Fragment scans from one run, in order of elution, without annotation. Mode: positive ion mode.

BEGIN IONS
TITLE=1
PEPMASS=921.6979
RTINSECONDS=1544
639.4434 5
711.4638 5
921.6968 999
END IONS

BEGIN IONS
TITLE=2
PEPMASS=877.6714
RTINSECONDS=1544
877.6710 999
END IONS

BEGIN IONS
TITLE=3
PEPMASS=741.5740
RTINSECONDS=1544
123.0525 7
151.0478 15
459.3187 20
460.3208 6
724.5472 13
725.5499 5
741.5739 999
END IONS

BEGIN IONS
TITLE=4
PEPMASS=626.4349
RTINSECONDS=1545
309.2786 5
626.4348 999
END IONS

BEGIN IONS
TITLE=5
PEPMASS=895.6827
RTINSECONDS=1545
763.5549 19
893.6452 17
895.6813 999
END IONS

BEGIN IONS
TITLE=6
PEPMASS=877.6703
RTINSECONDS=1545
877.6701 999
END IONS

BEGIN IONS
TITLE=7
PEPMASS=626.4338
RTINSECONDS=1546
626.4348 999
END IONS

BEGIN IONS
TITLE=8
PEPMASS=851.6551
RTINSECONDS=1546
851.6562 999
END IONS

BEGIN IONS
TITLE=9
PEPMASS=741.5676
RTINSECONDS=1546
123.0528 9
124.0364 6
151.0478 18
459.3192 23
460.3219 6
724.5463 9
725.5463 7
741.5732 999
END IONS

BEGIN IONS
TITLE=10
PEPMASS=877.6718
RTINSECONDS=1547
877.6714 999
END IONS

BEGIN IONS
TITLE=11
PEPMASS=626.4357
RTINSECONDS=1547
309.2777 6
626.4344 999
END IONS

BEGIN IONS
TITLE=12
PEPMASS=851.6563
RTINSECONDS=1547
851.6558 999
END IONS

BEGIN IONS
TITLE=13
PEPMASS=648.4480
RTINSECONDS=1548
309.2778 9
613.4281 15
648.4477 999
END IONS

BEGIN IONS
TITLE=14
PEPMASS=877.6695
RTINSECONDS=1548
595.4150 5
877.6705 999
END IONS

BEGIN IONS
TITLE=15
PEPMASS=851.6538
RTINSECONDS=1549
851.6560 999
END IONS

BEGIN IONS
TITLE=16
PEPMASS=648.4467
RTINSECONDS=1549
309.2787 16
613.4256 6
613.9301 6
648.4480 999
END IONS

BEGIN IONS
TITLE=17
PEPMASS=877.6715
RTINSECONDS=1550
877.6712 999
878.0776 6
END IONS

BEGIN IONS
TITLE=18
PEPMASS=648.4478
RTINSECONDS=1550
309.2785 13
648.4482 999
END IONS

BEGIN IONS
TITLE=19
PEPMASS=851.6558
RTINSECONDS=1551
226.9495 13
648.4487 23
648.9514 19
851.6559 999
END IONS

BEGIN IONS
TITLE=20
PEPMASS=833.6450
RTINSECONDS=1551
648.4503 15
763.5558 74
764.5569 46
765.5598 18
833.6450 999
END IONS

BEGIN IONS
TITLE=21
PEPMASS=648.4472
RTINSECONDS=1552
309.2786 17
310.2811 6
648.4478 999
END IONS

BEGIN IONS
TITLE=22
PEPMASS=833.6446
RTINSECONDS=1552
648.4467 16
763.5544 45
764.5584 30
765.5590 8
833.6449 999
END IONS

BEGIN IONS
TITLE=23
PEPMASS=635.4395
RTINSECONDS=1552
226.9509 9
309.2775 13
633.4434 17
635.4401 999
END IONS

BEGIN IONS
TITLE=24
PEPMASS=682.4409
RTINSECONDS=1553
648.4474 999
648.9492 764
649.4503 315
649.9506 99
650.4538 27
END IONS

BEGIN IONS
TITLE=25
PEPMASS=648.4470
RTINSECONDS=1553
309.2783 17
648.4483 999
END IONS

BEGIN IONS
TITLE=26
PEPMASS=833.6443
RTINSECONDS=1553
648.4484 7
763.5561 10
764.5591 8
833.6454 999
END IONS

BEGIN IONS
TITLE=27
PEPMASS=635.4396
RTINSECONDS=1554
283.2632 7
309.2787 12
633.4473 14
635.4406 999
END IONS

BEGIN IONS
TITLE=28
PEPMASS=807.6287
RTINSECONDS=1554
635.4378 18
635.9415 13
648.4481 16
648.9493 12
649.4509 24
649.9500 12
670.4606 10
807.6302 999
END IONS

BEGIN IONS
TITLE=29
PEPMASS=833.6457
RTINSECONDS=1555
764.5604 5
833.6463 999
END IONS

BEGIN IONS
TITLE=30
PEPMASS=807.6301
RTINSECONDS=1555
635.4413 11
635.9425 9
648.4462 8
648.9501 8
649.4523 9
670.4604 14
670.9630 10
807.6309 999
END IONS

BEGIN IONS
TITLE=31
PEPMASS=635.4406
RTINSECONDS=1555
226.9522 18
633.4461 37
635.4415 999
END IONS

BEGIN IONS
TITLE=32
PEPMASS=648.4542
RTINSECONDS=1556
309.2791 19
648.4493 999
END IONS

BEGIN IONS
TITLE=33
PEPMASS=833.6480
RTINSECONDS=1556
833.6462 999
END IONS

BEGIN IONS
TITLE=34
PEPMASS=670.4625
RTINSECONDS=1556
309.2791 27
310.2836 6
635.4418 22
635.9432 14
636.4432 8
670.4620 999
END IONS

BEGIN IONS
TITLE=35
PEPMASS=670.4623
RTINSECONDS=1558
309.2797 28
310.2826 9
670.4623 999
END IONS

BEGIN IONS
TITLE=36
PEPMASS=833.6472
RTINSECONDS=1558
833.6462 999
END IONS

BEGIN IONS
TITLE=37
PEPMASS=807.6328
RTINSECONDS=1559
226.9519 10
670.4628 158
670.9634 136
671.4656 50
671.9692 20
807.6315 999
END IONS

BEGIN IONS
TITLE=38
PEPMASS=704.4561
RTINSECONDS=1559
670.4623 999
670.9637 722
671.4650 289
671.9670 90
672.4655 21
END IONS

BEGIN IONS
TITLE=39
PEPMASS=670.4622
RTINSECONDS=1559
309.2791 31
310.2821 9
670.4622 999
END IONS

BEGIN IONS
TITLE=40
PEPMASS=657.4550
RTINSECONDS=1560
283.2636 12
309.2791 14
655.4561 61
657.4543 999
END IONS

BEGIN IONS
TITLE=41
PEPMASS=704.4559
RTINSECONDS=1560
670.4625 999
670.9642 855
671.4657 327
671.9681 107
672.4688 26
END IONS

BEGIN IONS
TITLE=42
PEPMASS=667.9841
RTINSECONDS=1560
69.0695 44
81.0699 43
83.0859 33
95.0857 42
97.1014 39
265.2526 51
309.2789 999
310.2825 196
667.9871 40
END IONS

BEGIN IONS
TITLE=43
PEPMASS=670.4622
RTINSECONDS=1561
309.2792 29
310.2828 9
670.4620 999
END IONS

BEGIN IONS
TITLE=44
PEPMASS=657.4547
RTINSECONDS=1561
283.2635 12
309.2787 15
655.4587 33
657.4547 999
END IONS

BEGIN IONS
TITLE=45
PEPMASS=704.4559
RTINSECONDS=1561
670.4621 999
670.9638 746
671.4645 313
671.9671 99
672.4670 21
END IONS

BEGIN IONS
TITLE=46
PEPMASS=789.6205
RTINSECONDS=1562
657.4535 15
670.4626 152
670.9639 113
671.4665 46
671.9678 10
789.6210 999
END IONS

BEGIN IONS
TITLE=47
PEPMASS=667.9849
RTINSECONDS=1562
67.0543 34
69.0707 39
81.0703 34
83.0852 42
95.0857 43
265.2534 53
271.1511 41
309.2791 999
310.2832 241
END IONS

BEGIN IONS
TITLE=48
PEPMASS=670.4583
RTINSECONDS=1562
309.2784 38
310.2816 11
670.4613 999
END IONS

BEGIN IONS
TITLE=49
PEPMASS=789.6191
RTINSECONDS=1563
657.4579 8
670.4610 69
670.9617 45
671.4649 13
789.6190 999
END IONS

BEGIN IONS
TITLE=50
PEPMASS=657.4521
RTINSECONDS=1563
283.2628 16
309.2792 14
655.4551 25
655.5981 5
657.4534 999
END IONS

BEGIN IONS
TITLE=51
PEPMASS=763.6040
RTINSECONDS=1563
763.5575 116
763.6038 999
END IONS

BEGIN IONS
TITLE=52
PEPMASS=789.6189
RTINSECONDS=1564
657.4506 6
670.4612 19
670.9622 14
671.4645 5
789.6198 999
END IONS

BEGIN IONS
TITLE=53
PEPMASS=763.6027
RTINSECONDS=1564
692.9786 18
763.6046 999
END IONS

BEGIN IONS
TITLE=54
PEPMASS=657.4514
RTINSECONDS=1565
283.2621 17
309.2776 10
655.4548 22
657.4536 999
END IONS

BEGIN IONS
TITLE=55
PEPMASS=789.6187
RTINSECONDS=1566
789.6198 999
END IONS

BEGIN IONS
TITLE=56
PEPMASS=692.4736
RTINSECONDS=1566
115.0869 6
309.2789 36
310.2812 13
657.4534 27
657.9547 18
658.4539 5
692.4744 999
END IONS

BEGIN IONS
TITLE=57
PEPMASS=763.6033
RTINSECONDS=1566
692.9775 19
693.4789 11
693.9815 8
763.6037 999
END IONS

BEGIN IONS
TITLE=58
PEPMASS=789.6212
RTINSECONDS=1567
789.6196 999
END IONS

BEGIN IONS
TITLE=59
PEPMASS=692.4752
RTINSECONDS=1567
309.2788 39
310.2821 10
657.4547 6
692.4750 999
END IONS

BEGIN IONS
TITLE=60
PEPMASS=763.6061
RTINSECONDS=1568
692.9763 60
693.4789 24
693.9814 13
763.6041 999
END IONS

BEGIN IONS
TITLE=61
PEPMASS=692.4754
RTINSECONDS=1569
309.2792 46
310.2823 13
692.4756 999
END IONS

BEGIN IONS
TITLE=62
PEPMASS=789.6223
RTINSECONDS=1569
789.6199 999
END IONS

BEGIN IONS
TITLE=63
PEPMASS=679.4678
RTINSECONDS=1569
283.2644 20
309.2776 25
648.4472 12
677.4687 59
679.4667 999
END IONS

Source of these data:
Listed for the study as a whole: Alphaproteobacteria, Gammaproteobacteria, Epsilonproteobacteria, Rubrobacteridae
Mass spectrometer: maXis
Preparation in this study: Cultures (100 mL, mostly ASW/HD 1:10) grown 3-5 days; biomass extracted with acetone, reconstituted in acetonitrile; UPLC C18 column, positive ESI, Bruker maXis HD QToF, data-dependent MS/MS.
Method: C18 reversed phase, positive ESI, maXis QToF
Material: bacterial cells
Extract: acetone extract of biomass
Project: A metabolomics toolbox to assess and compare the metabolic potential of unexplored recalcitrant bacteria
